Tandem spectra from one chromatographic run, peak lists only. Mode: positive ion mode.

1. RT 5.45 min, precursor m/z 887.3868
155.072[1], 887.388[100]

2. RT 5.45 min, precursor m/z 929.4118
111.044[18], 155.070[100], 156.074[10], 173.081[30], 217.107[38], 219.076[41], 261.133[9], 389.180[8], 433.207[20], 649.306[9]

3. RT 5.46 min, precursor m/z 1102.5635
83.050[6], 89.060[9], 111.044[15], 155.070[100], 156.073[8], 173.081[32], 217.107[28], 261.133[9], 389.180[8], 433.206[9]

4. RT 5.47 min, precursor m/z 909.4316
83.050[7], 111.044[14], 155.070[100], 156.073[9], 173.081[25], 217.107[24], 261.133[6], 389.180[6], 433.206[7], 909.431[5]

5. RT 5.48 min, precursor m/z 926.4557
111.044[13], 155.070[100], 156.073[9], 173.081[27], 217.107[26], 261.133[6], 433.206[8], 865.404[7], 909.431[14], 910.435[9]

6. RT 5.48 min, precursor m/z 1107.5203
155.071[2], 173.083[1], 200.237[1], 242.283[2], 675.335[1], 1107.518[100]

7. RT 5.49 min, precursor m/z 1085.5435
83.050[8], 89.060[8], 111.044[17], 155.070[100], 156.074[8], 173.081[32], 217.107[29], 261.133[8], 389.180[8], 433.206[8]

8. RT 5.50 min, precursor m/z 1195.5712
111.045[2], 149.071[4], 155.070[9], 156.076[1], 173.083[2], 193.100[2], 217.110[3], 259.108[3], 365.177[2], 1195.571[100]

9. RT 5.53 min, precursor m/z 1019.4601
89.061[1], 111.046[2], 155.070[8], 173.083[3], 200.237[31], 217.107[3], 219.076[3], 233.092[3], 339.161[2], 1019.466[100]

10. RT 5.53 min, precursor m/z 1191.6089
111.044[12], 123.080[23], 149.071[11], 155.070[100], 173.081[26], 217.107[29], 271.144[12], 433.206[10], 865.405[29], 866.408[13]

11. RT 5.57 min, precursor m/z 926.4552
111.044[15], 155.070[100], 156.074[7], 173.081[29], 217.107[30], 261.133[7], 389.180[8], 433.207[13], 909.431[12], 910.435[7]

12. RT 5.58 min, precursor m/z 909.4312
83.050[7], 111.044[15], 129.055[6], 155.070[100], 156.074[8], 173.081[26], 217.107[26], 261.133[7], 389.180[6], 433.206[10]

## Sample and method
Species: Homo sapiens
Mass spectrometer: Q Exactive
Study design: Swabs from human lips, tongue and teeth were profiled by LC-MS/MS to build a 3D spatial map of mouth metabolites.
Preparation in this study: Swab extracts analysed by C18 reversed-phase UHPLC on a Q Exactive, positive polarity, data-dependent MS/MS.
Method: C18 RP-UHPLC, Q Exactive, positive mode
Material: mouth swab
Title: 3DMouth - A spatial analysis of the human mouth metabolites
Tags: Human, Swab, Mouth, Teeth
MassIVE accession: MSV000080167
